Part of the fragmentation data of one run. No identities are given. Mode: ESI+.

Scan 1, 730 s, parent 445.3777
m/z (Th);RA
149.100;301
165.095;999
166.097;141
177.095;129
189.131;145
191.111;168
203.111;124
203.147;114
205.127;386
219.144;151

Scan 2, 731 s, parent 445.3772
m/z (Th);RA
149.100;267
165.095;999
166.098;151
175.115;127
177.095;165
189.130;120
191.113;280
203.109;147
205.126;258
219.147;109

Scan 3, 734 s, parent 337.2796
m/z (Th);RA
131.004;364
140.996;279
143.002;287
167.005;354
170.999;274
174.994;550
185.014;501
189.011;452
335.264;999
337.279;328

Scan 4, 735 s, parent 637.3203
m/z (Th);RA
147.120;88
337.031;349
393.095;363
469.127;116
525.191;399
526.194;103
581.256;999
582.259;321
583.262;88
637.320;349

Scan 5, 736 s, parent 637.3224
m/z (Th);RA
147.121;79
337.032;390
393.096;438
394.098;77
469.129;97
525.193;437
526.197;138
581.258;999
582.261;352
637.320;291

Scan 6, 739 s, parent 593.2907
m/z (Th);RA
104.110;45
184.078;26
459.227;23
460.235;43
461.241;43
505.236;39
533.268;224
534.271;76
590.464;21
593.291;999

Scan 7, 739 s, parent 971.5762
m/z (Th);RA
267.096;16
335.264;999
336.266;234
337.179;35
337.273;35
637.314;35
638.322;30
659.302;178
660.306;80
660.407;20

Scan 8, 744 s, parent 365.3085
m/z (Th);RA
145.100;92
165.092;102
205.088;434
211.097;128
221.079;88
223.100;326
273.146;90
279.162;87
291.160;97
365.307;999

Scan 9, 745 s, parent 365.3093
m/z (Th);RA
109.103;136
177.056;122
203.138;106
205.092;409
209.085;140
211.100;226
217.087;153
223.101;544
291.159;113
365.307;999

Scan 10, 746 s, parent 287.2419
m/z (Th);RA
107.089;145
119.088;188
135.081;219
145.104;149
157.103;207
161.135;152
173.139;202
185.132;150
269.232;207
287.242;999

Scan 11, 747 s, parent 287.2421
m/z (Th);RA
107.087;202
133.104;178
145.104;297
157.102;203
173.133;200
213.168;183
217.163;281
269.234;298
285.228;203
287.242;999

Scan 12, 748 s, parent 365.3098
m/z (Th);RA
109.071;135
193.093;148
205.089;420
211.098;196
217.092;133
223.100;308
224.104;259
235.100;252
363.293;313
365.307;999

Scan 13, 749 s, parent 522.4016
m/z (Th);RA
142.027;90
155.015;142
165.094;657
166.098;191
350.384;999
351.389;475
368.396;344
369.399;138
504.388;130
522.405;320

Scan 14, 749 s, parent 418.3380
m/z (Th);RA
136.056;156
137.064;380
138.069;197
154.088;124
161.138;226
177.094;324
255.215;151
273.224;132
400.340;373
418.337;999

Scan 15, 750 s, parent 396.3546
m/z (Th);RA
131.004;712
132.104;999
158.998;920
170.997;929
173.013;755
174.994;956
181.055;497
184.989;685
185.014;623
189.011;641

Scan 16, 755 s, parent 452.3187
m/z (Th);RA
76.034;147
111.118;162
113.003;136
173.023;338
183.140;156
188.071;245
247.147;137
253.128;141
449.338;149
452.318;999

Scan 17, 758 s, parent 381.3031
m/z (Th);RA
167.039;428
170.998;999
174.992;634
185.013;993
189.008;778
195.071;394
199.004;490
199.030;880
203.023;429
334.313;451

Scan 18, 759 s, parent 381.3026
m/z (Th);RA
167.038;431
170.997;762
174.992;767
184.988;378
185.014;999
189.008;538
199.007;356
199.027;544
203.022;375
381.299;343

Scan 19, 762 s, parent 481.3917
m/z (Th);RA
227.108;267
271.975;106
274.969;152
275.968;120
308.009;109
403.084;135
405.080;107
461.423;112
479.345;123
481.390;999

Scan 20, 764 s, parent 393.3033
m/z (Th);RA
98.987;190
132.048;150
132.103;204
155.012;148
165.055;132
257.831;134
263.098;132
305.248;146
391.335;161
393.304;999

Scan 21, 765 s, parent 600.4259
m/z (Th);RA
163.113;259
165.093;671
181.124;253
203.145;200
221.157;999
222.160;317
340.245;393
352.245;254
440.297;207
520.363;236

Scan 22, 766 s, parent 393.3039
m/z (Th);RA
114.095;148
119.090;154
133.104;243
141.996;170
145.101;261
181.126;198
305.248;214
355.204;269
391.318;212
393.303;999

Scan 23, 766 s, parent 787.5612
m/z (Th);RA
184.073;33
357.278;20
393.308;51
395.261;90
395.302;23
396.271;22
415.285;30
431.323;18
785.529;21
787.559;999

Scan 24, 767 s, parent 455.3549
m/z (Th);RA
145.109;135
165.094;252
172.051;373
173.059;145
177.099;137
191.160;111
305.289;187
306.287;119
453.340;156
455.352;999

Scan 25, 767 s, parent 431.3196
m/z (Th);RA
120.084;106
150.070;254
151.078;999
152.083;164
164.087;133
177.093;90
191.109;303
414.356;488
415.359;194
431.319;570

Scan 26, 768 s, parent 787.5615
m/z (Th);RA
148.118;38
184.077;80
393.302;90
395.264;185
417.311;53
431.321;115
432.325;59
453.301;47
488.257;47
787.561;999

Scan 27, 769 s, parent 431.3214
m/z (Th);RA
120.085;87
122.076;84
150.070;196
151.079;999
152.084;137
166.094;116
191.110;226
414.359;468
415.360;167
431.322;837

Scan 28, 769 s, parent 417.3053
m/z (Th);RA
151.078;999
152.082;169
159.119;80
161.134;160
177.095;115
191.111;166
255.215;144
271.210;74
273.227;81
417.305;228

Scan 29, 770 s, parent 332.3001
m/z (Th);RA
95.090;77
123.122;91
124.089;80
150.102;70
152.112;105
164.108;72
165.110;93
205.204;66
240.277;75
332.301;999

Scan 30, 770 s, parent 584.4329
m/z (Th);RA
109.104;839
119.088;741
133.104;783
145.105;999
157.105;550
197.137;490
211.153;692
221.159;484
225.166;548
397.377;833

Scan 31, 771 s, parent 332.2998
m/z (Th);RA
98.064;349
109.106;180
119.092;205
124.078;231
139.101;178
150.090;224
166.128;212
240.274;169
285.142;258
332.301;999

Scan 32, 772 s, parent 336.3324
m/z (Th);RA
98.061;146
107.090;122
109.105;194
140.111;160
151.147;109
174.990;101
280.266;107
334.274;120
334.313;154
336.333;999

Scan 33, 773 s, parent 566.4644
m/z (Th);RA
104.110;999
125.002;234
145.093;132
184.077;739
185.078;175
506.266;113
548.279;120
563.271;160
564.448;269
566.466;635

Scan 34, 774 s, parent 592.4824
m/z (Th);RA
104.110;981
109.105;91
125.002;406
166.068;113
181.029;131
184.077;943
240.105;165
553.270;80
590.467;429
592.483;999

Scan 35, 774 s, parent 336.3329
m/z (Th);RA
131.091;141
135.119;150
154.124;122
238.223;132
263.248;96
266.257;88
280.261;116
319.304;118
334.318;106
336.334;999

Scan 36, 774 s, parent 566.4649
m/z (Th);RA
104.110;653
105.115;233
125.003;314
184.077;999
185.078;162
310.991;138
563.280;199
563.423;170
564.443;232
566.464;748

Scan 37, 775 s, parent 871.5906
m/z (Th);RA
465.293;96
533.264;371
534.260;147
592.274;309
593.289;999
593.368;60
594.290;385
595.283;169
596.285;55
871.594;792

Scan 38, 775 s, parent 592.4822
m/z (Th);RA
98.991;49
104.110;999
105.113;71
125.003;235
135.120;37
166.067;85
181.032;55
184.077;808
590.463;165
592.482;894

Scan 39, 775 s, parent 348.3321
m/z (Th);RA
95.088;163
105.040;146
131.089;136
133.030;183
138.093;156
140.115;176
142.127;136
147.087;132
236.203;136
348.332;999

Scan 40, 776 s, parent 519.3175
m/z (Th);RA
165.097;201
181.036;104
187.128;111
190.897;118
214.917;114
229.164;107
240.009;104
386.093;126
517.373;119
519.320;999

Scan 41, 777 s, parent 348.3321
m/z (Th);RA
113.088;148
134.987;130
135.146;150
143.092;135
154.999;128
163.083;134
163.148;170
165.056;132
175.145;146
348.331;999

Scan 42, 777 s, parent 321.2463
m/z (Th);RA
105.072;956
112.079;717
113.083;739
134.097;912
143.085;739
147.117;804
149.027;728
175.848;771
185.103;836
287.241;999

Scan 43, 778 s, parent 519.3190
m/z (Th);RA
117.081;105
123.012;112
160.124;105
165.095;228
189.017;119
225.172;112
229.048;132
339.085;108
350.375;126
519.315;999

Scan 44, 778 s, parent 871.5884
m/z (Th);RA
464.287;114
505.326;57
533.262;427
533.348;102
548.299;71
592.280;252
593.285;859
594.290;532
595.297;190
871.588;999

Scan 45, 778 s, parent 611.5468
m/z (Th);RA
115.089;999
116.073;312
116.091;151
351.307;340
352.292;349
369.318;416
370.321;160
383.330;149
555.391;148
611.549;436

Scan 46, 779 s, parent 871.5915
m/z (Th);RA
204.089;102
464.290;102
533.265;346
534.271;159
592.282;271
593.290;768
593.391;79
594.292;315
595.285;126
871.588;999

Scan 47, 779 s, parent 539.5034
m/z (Th);RA
142.029;189
146.067;151
160.079;518
197.084;304
264.277;194
510.479;789
511.480;151
522.478;999
523.479;432
537.302;190

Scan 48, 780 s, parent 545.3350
m/z (Th);RA
107.090;37
202.072;48
257.185;45
272.105;55
308.947;39
376.402;67
394.411;66
459.295;53
543.395;91
545.335;999

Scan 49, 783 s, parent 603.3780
m/z (Th);RA
133.100;132
143.090;164
144.094;139
162.141;113
185.136;132
221.159;124
440.304;194
521.369;115
585.364;114
603.378;999

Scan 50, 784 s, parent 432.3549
m/z (Th);RA
120.083;999
135.084;176
149.062;106
151.079;219
163.114;104
165.094;715
166.092;571
167.091;117
169.031;108
189.093;93

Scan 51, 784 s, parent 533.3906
m/z (Th);RA
144.985;67
293.220;66
312.177;65
339.040;70
389.299;86
407.319;999
408.322;257
409.324;163
531.385;105
533.389;364

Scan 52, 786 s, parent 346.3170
m/z (Th);RA
112.078;104
121.106;69
127.099;77
150.133;107
178.123;81
179.133;74
224.206;75
318.324;69
344.228;72
346.316;999

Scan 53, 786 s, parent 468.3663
m/z (Th);RA
146.074;72
169.026;63
186.071;175
187.075;69
198.956;54
294.322;59
305.289;131
367.935;60
465.374;67
468.365;999

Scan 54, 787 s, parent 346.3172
m/z (Th);RA
95.088;90
107.087;77
109.100;104
112.079;180
124.119;81
135.121;93
138.096;86
150.132;89
318.326;86
346.317;999

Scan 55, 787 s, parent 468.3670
m/z (Th);RA
125.128;79
132.031;81
167.074;87
186.069;243
248.991;83
303.298;90
305.292;327
357.227;85
466.317;82
468.366;999

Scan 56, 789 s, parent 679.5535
m/z (Th);RA
264.270;82
270.276;51
306.283;65
312.296;141
520.520;136
536.523;54
537.508;51
538.529;999
539.531;469
540.536;87

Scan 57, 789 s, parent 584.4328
m/z (Th);RA
133.105;269
145.102;459
157.106;223
159.118;317
165.097;252
221.156;499
299.144;999
300.147;316
352.247;220
504.369;385

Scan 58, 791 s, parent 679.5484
m/z (Th);RA
264.270;52
271.290;63
306.274;70
312.293;206
313.284;58
520.515;123
538.528;999
539.532;394
540.534;89
677.494;83

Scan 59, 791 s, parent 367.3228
m/z (Th);RA
117.035;245
145.031;265
176.081;200
177.055;584
205.087;599
207.103;195
211.101;240
223.101;430
235.100;279
367.322;999

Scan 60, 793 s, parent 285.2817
m/z (Th);RA
105.074;925
107.086;597
115.056;999
119.086;935
135.080;818
135.118;874
159.120;930
163.117;648
227.187;629
242.170;712

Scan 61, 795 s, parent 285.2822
m/z (Th);RA
105.071;648
109.103;684
135.124;999
147.118;696
171.117;829
173.136;865
177.133;999
241.203;757
269.233;878
283.204;817

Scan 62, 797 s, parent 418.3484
m/z (Th);RA
137.062;135
138.070;78
149.098;53
150.070;292
151.072;49
159.083;55
175.077;135
177.093;999
178.096;139
189.091;34

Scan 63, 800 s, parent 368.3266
m/z (Th);RA
111.081;466
145.033;999
147.121;507
161.062;825
161.134;461
177.057;558
184.990;507
190.141;461
322.321;538
327.230;640

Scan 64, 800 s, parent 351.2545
m/z (Th);RA
105.072;143
112.078;249
138.091;199
163.083;150
179.076;249
191.071;144
203.071;159
209.084;214
348.327;199
349.332;999

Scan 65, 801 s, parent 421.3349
m/z (Th);RA
170.999;250
173.015;212
174.993;333
177.094;524
178.098;276
184.985;313
189.011;320
213.043;234
341.206;276
421.335;999

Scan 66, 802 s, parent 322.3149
m/z (Th);RA
119.090;70
135.122;75
138.095;78
154.126;126
164.150;84
191.180;71
195.179;79
231.169;75
284.295;79
322.313;999

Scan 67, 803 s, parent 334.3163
m/z (Th);RA
98.062;52
105.069;31
124.080;29
126.093;31
152.110;40
154.125;29
266.252;31
280.301;40
306.318;28
334.315;999

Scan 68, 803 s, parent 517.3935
m/z (Th);RA
133.030;54
149.101;37
197.089;49
201.049;55
253.070;43
455.359;56
483.740;36
499.382;57
510.749;35
517.395;999

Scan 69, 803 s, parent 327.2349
m/z (Th);RA
116.109;216
144.112;141
171.128;157
210.902;155
238.886;218
256.271;264
284.296;306
319.897;145
325.221;342
327.232;999

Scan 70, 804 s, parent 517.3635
m/z (Th);RA
223.034;716
252.093;645
253.075;610
401.216;645
403.319;690
473.365;672
477.326;999
489.364;725
515.372;796
515.458;619

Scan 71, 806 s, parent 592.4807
m/z (Th);RA
104.110;838
105.113;140
125.002;363
184.077;771
185.081;108
273.226;91
283.265;82
589.452;83
590.469;210
592.480;999

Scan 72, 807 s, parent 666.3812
m/z (Th);RA
223.056;200
279.118;238
335.183;138
433.161;150
453.129;157
509.194;384
510.196;173
565.257;224
621.322;999
622.325;430

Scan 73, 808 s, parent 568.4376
m/z (Th);RA
119.088;496
133.104;565
145.104;999
157.104;816
159.120;571
171.120;557
173.137;499
185.137;520
209.135;459
211.152;490

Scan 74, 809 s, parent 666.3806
m/z (Th);RA
223.056;192
279.119;208
335.183;157
433.161;180
453.130;147
509.195;461
510.198;169
565.257;233
621.321;999
622.323;410

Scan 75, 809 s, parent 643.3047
m/z (Th);RA
235.053;13
271.212;12
280.135;14
345.176;10
375.173;14
389.196;11
418.971;10
581.435;10
640.556;10
643.303;999

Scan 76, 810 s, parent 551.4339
m/z (Th);RA
119.088;196
121.104;141
133.103;209
135.118;131
145.103;245
157.105;155
159.119;178
175.150;142
197.135;206
549.294;999

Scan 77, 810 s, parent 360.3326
m/z (Th);RA
95.087;48
98.060;65
105.075;47
123.121;61
125.078;47
135.120;46
232.046;48
289.256;42
341.111;49
360.332;999

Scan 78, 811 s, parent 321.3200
m/z (Th);RA
105.095;876
109.102;913
121.100;826
133.104;826
135.127;999
156.144;864
159.123;900
209.036;765
255.214;838
287.235;765

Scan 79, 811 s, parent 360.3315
m/z (Th);RA
119.089;43
137.088;67
152.108;115
164.109;51
193.153;44
201.142;44
233.266;46
289.260;60
333.331;43
360.332;999

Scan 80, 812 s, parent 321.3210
m/z (Th);RA
86.041;779
109.069;823
149.097;779
155.162;823
166.048;856
170.151;758
175.120;999
232.090;988
275.243;758
312.679;834

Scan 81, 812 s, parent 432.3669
m/z (Th);RA
151.078;412
152.085;159
164.087;316
165.093;108
177.095;121
189.094;149
191.110;999
192.113;135
205.125;117
295.301;99

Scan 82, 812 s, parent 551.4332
m/z (Th);RA
119.088;181
133.103;172
135.120;148
145.104;236
157.103;176
159.120;158
171.118;125
435.262;144
521.295;177
549.296;999

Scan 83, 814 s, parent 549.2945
m/z (Th);RA
159.121;53
171.120;41
223.155;42
378.411;89
434.207;39
435.262;61
436.270;41
517.261;42
521.297;104
549.294;999

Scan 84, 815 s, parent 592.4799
m/z (Th);RA
104.110;999
105.115;193
125.002;338
184.076;933
185.080;200
282.285;154
412.260;156
574.558;143
590.440;165
592.480;788

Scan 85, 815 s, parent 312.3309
m/z (Th);RA
68.947;62
100.080;61
116.111;106
135.119;81
158.114;57
159.108;70
161.136;56
271.265;203
272.282;76
312.329;999

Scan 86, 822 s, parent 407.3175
m/z (Th);RA
111.042;67
119.090;79
137.137;67
149.022;63
151.079;76
201.166;61
311.123;64
319.266;159
351.315;69
407.317;999

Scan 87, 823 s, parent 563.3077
m/z (Th);RA
433.210;32
435.259;57
436.264;28
447.222;68
448.223;26
461.238;26
507.284;29
535.306;107
536.311;54
563.307;999

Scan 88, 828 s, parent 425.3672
m/z (Th);RA
123.118;110
135.124;166
136.087;185
164.083;125
165.094;488
189.088;129
189.167;152
203.108;125
205.124;101
425.364;999

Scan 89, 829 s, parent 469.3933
m/z (Th);RA
109.102;75
173.058;125
174.061;82
182.197;78
228.239;86
240.260;81
242.254;101
319.268;96
452.456;80
469.392;999

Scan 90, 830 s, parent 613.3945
m/z (Th);RA
111.085;50
145.109;39
153.091;41
173.108;44
199.083;42
281.107;41
302.227;40
312.095;40
611.474;47
613.393;999

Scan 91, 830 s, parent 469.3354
m/z (Th);RA
109.110;194
161.138;213
173.062;256
217.201;225
267.287;199
452.466;293
453.455;256
467.385;299
467.551;219
469.338;999

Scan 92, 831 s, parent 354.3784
m/z (Th);RA
45.013;24
70.005;27
102.102;34
158.158;36
176.039;24
221.002;26
282.281;29
284.299;368
285.303;76
354.378;999

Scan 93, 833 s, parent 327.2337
m/z (Th);RA
139.995;159
141.083;180
187.122;166
188.124;169
219.892;183
230.143;159
243.891;256
256.268;309
309.760;202
327.234;999

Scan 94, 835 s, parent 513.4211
m/z (Th);RA
123.068;138
156.096;138
165.095;142
189.096;170
254.250;142
258.153;140
260.141;138
498.110;138
511.411;138
513.418;999

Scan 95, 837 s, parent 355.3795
m/z (Th);RA
99.983;230
118.981;200
131.093;221
171.014;218
177.054;215
284.299;999
284.336;206
285.303;595
353.356;318
355.382;701

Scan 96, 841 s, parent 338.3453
m/z (Th);RA
130.159;80
147.113;75
163.155;91
172.087;78
181.169;86
184.072;125
187.125;75
237.122;90
291.230;95
338.346;999

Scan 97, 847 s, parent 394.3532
m/z (Th);RA
106.068;5
134.099;206
135.101;19
136.105;5
148.115;10
251.183;6
322.259;38
323.264;47
324.267;11
394.353;999

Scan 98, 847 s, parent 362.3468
m/z (Th);RA
119.089;124
121.087;73
145.063;65
180.098;67
195.102;70
205.086;128
211.104;68
223.093;82
317.217;111
362.345;999

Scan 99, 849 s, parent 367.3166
m/z (Th);RA
172.099;211
173.111;154
186.120;154
187.126;999
188.130;193
205.088;170
211.132;159
212.134;144
213.137;164
367.313;907

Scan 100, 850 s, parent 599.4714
m/z (Th);RA
121.106;119
183.133;119
258.754;113
319.228;920
320.235;115
332.316;127
435.349;135
555.459;146
597.300;136
599.475;999

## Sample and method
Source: Homo sapiens
Acquired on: maXis
Study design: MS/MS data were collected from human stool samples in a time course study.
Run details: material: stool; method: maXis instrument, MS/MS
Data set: Human Stool Study from Human Stool
MassIVE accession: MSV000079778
